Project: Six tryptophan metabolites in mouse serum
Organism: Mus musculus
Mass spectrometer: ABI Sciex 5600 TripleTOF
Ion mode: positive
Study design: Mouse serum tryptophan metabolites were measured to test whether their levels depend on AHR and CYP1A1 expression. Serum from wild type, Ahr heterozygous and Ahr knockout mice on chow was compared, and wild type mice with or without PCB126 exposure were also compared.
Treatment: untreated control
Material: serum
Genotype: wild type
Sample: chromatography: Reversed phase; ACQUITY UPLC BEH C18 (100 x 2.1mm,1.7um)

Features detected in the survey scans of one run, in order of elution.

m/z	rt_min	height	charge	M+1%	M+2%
110.008	0.87	3.4e3	-	-	-
226.951	0.99	7.9e4	-	-	-
203.052	1.07	5.7e5	1	8	2
175.119	1.07	9.9e3	-	-	-
430.696	1.07	8.9e3	-	-	-
372.737	1.07	6.6e3	-	-	-
191.039	1.07	5.6e3	-	-	-
196.864	1.07	3.4e3	-	-	-
383.116	1.11	1.1e5	1	13	-
132.076	1.11	1.6e4	-	-	-
140.068	1.11	7.5e3	-	-	-
318.970	1.11	6.2e3	-	-	-
441.075	1.11	6.2e3	-	-	-
471.058	1.11	4.4e3	-	-	-
276.119	1.11	4.1e3	-	-	-
499.031	1.11	3.4e3	-	-	-
85.028	1.11	2.1e3	-	-	-
156.041	1.11	1.8e3	-	-	-
427.096	1.15	1.1e4	-	-	-
449.074	1.15	5.7e3	1	28	-
116.069	1.15	4.0e3	-	-	-
97.028	1.15	3.6e3	-	-	-
493.040	1.15	3.0e3	-	-	-
380.968	1.15	2.1e3	-	-	-
127.038	1.15	1.9e3	-	-	-
365.104	1.15	1.8e3	-	-	-
197.053	1.23	2.0e3	-	-	-
395.079	1.27	2.2e3	-	-	-
361.171	1.31	2.0e3	-	-	-
267.058	1.35	8.2e3	-	-	-
204.122	1.39	3.0e5	-	-	-
79.021	1.39	8.3e4	1	5	9
118.086	1.39	4.6e4	1	7	-
63.997	1.39	1.5e4	-	-	-
130.085	1.39	8.2e3	-	-	-
101.003	1.39	3.4e3	-	-	-
61.010	1.39	1.8e3	-	-	-
307.083	1.43	1.5e5	-	-	-
215.016	1.43	1.3e4	-	-	-
290.133	1.43	4.3e3	-	-	-
130.049	1.43	3.8e3	-	-	-
702.049	1.43	3.7e3	-	-	-
204.058	1.43	3.1e3	-	-	-
355.071	1.43	2.9e3	-	-	-
437.973	1.43	2.8e3	-	-	-
382.022	1.43	1.9e3	-	-	-
333.086	1.47	1.5e4	-	-	-
383.113	1.51	1.8e3	-	-	-
233.981	1.59	6.3e3	-	-	-
205.986	1.59	2.9e3	-	-	-
324.013	1.59	2.0e3	-	-	-
234.987	1.59	1.8e3	-	-	-
335.977	1.63	6.0e3	-	-	-
278.572	1.67	6.7e3	-	-	-
556.137	1.67	3.2e3	-	-	-
280.139	1.67	2.9e3	-	-	-
307.083	1.70	1.4e5	2	36	-
613.159	1.70	1.1e5	1	29	15
635.140	1.70	1.6e4	1	28	-
484.116	1.70	1.5e4	1	19	13
202.180	1.70	7.9e3	-	-	-
290.134	1.70	7.4e3	-	-	-
711.125	1.70	5.1e3	1	28	-
666.070	1.70	5.1e3	-	-	-
667.077	1.70	4.4e3	-	-	-
355.071	1.70	3.3e3	-	-	-
298.570	1.70	3.0e3	-	-	-
275.566	1.70	2.9e3	-	-	-
538.127	1.70	2.7e3	-	-	-
326.056	1.70	2.7e3	-	-	-
334.043	1.70	2.6e3	2	37	-
130.049	1.70	2.3e3	-	-	-
229.154	1.70	2.3e3	-	-	-
312.113	1.70	2.2e3	-	-	-
733.103	1.70	2.1e3	-	-	-
318.069	1.70	2.0e3	-	-	-
182.081	1.74	3.1e4	1	12	-
333.086	1.74	1.5e4	1	19	-
165.054	1.74	1.4e4	1	10	-
136.075	1.74	9.7e3	-	-	-
267.059	1.74	8.1e3	-	-	-
171.149	1.74	3.5e3	-	-	-
113.034	1.74	3.0e3	-	-	-
147.043	1.74	2.2e3	-	-	-
267.134	1.74	2.0e3	1	15	-
344.133	1.74	1.9e3	-	-	-
248.149	1.78	9.8e3	1	14	-
101.023	1.78	3.9e3	-	-	-
315.177	1.78	2.0e3	-	-	-
407.998	1.82	1.4e4	1	19	5
271.141	1.82	5.1e3	1	19	-
290.979	1.82	4.4e3	-	-	-
289.972	1.82	3.9e3	-	-	-
141.016	1.82	3.0e3	-	-	-
275.007	1.82	2.7e3	-	-	-
393.034	1.82	1.8e3	-	-	-
387.944	1.82	1.8e3	1	35	-
372.975	1.86	2.7e3	1	18	-
259.030	1.86	2.2e3	1	23	-
268.104	2.14	2.2e3	-	-	-
262.013	2.18	3.7e3	-	-	-
366.061	2.18	2.3e3	-	-	-
127.036	2.18	2.2e3	-	-	-
251.064	2.22	1.9e3	-	-	-
291.070	2.26	6.6e3	1	12	-
132.101	2.30	4.7e4	1	7	1
86.096	2.30	1.6e4	1	6	-
559.150	2.34	2.6e3	1	26	-
137.045	2.38	3.6e3	-	-	-
445.183	2.46	2.7e3	-	-	-
153.065	2.46	1.9e3	-	-	-
160.075	2.58	1.2e4	1	13	7
141.958	2.62	2.5e3	-	-	-
177.102	2.62	1.8e3	-	-	-
294.155	2.73	2.0e4	1	15	3
218.139	2.73	1.9e4	1	12	-
276.144	2.77	1.0e4	1	14	-
191.081	2.77	2.2e3	-	-	-
316.137	2.77	2.0e3	-	-	-
245.149	2.89	8.6e3	-	-	-
367.150	2.89	2.7e3	-	-	-
265.080	2.97	7.7e3	-	-	-
308.118	2.97	2.7e3	-	-	-
247.129	3.01	1.2e4	-	-	-
279.101	3.01	6.9e3	-	-	-
166.086	3.05	1.6e5	1	11	-
120.080	3.05	1.3e5	1	9	-
103.054	3.05	6.1e3	-	-	-
188.067	3.05	4.2e3	-	-	-
149.059	3.05	4.0e3	-	-	-
131.048	3.09	4.9e3	-	-	-
409.280	3.13	1.9e3	-	-	-
328.139	3.25	2.1e3	-	-	-
130.966	3.25	2.0e3	-	-	-
168.063	3.37	2.6e3	-	-	-
205.016	3.41	3.5e3	-	-	-
127.072	3.41	2.7e3	-	-	-
87.080	3.41	2.5e3	-	-	-
189.043	3.41	2.0e3	-	-	-
334.133	3.57	4.2e3	-	-	-
279.134	3.68	5.1e3	1	15	-
232.154	3.76	7.5e4	1	13	-
188.070	3.92	1.3e5	1	19	-
205.097	3.92	1.0e5	1	14	-
159.091	3.92	5.5e3	-	-	-
146.060	3.92	5.4e3	-	-	-
195.081	4.32	1.6e4	1	11	-
261.144	4.36	2.6e4	-	-	-
283.125	4.36	2.4e3	-	-	-
227.089	4.40	9.1e3	1	9	-
169.086	4.40	3.5e3	-	-	-
151.075	4.40	2.2e3	-	-	-
123.080	4.40	1.9e3	-	-	-
195.063	4.48	4.3e3	-	-	-
213.074	4.52	3.1e3	-	-	-
390.188	4.71	2.0e3	-	-	-
316.212	4.87	2.8e4	-	-	-
246.170	4.87	3.3e3	-	-	-
183.063	4.87	2.1e3	-	-	-
295.129	4.99	1.9e3	-	-	-
169.086	5.23	4.1e3	-	-	-
209.078	5.27	1.7e4	-	-	-
151.075	5.27	2.6e3	-	-	-
123.080	5.27	2.4e3	-	-	-
227.089	5.35	3.8e3	1	11	-
187.096	5.35	2.4e3	-	-	-
227.089	5.51	2.5e3	-	-	-
321.166	5.51	2.4e3	-	-	-
497.133	5.59	1.8e3	-	-	-
209.078	5.62	2.2e4	-	-	-
169.086	5.62	2.3e3	-	-	-
187.097	5.62	1.9e3	-	-	-
713.332	5.70	1.0e4	-	-	-
285.131	5.74	4.9e3	1	14	-
227.127	5.74	2.2e3	-	-	-
565.554	5.78	4.7e4	3	56	-
831.860	5.78	3.2e4	-	-	-
565.219	5.78	1.7e4	1	46	-
560.230	5.78	9.8e3	-	-	-
821.369	5.82	3.0e5	2	53	-
820.867	5.82	1.7e5	-	-	-
547.915	5.82	1.6e5	-	-	-
547.582	5.82	7.0e4	1	35	-
554.908	5.82	1.9e4	-	-	-
555.575	5.82	9.4e3	-	-	-
833.363	5.82	4.2e3	-	-	-
428.190	5.94	5.9e3	-	-	-
245.136	6.02	8.5e3	-	-	-
241.105	6.10	7.2e3	-	-	-
197.078	6.14	4.4e3	-	-	-
157.085	6.14	2.5e3	-	-	-
54.009	6.38	1.1e4	-	-	-
241.105	6.38	4.9e3	-	-	-
201.112	6.38	3.5e3	-	-	-
206.082	6.50	2.6e3	-	-	-
241.105	6.73	2.5e4	1	12	-
313.061	6.73	4.4e3	-	-	-
201.112	6.73	4.4e3	-	-	-
219.123	6.73	2.6e3	-	-	-
199.094	6.77	2.0e3	1	12	-
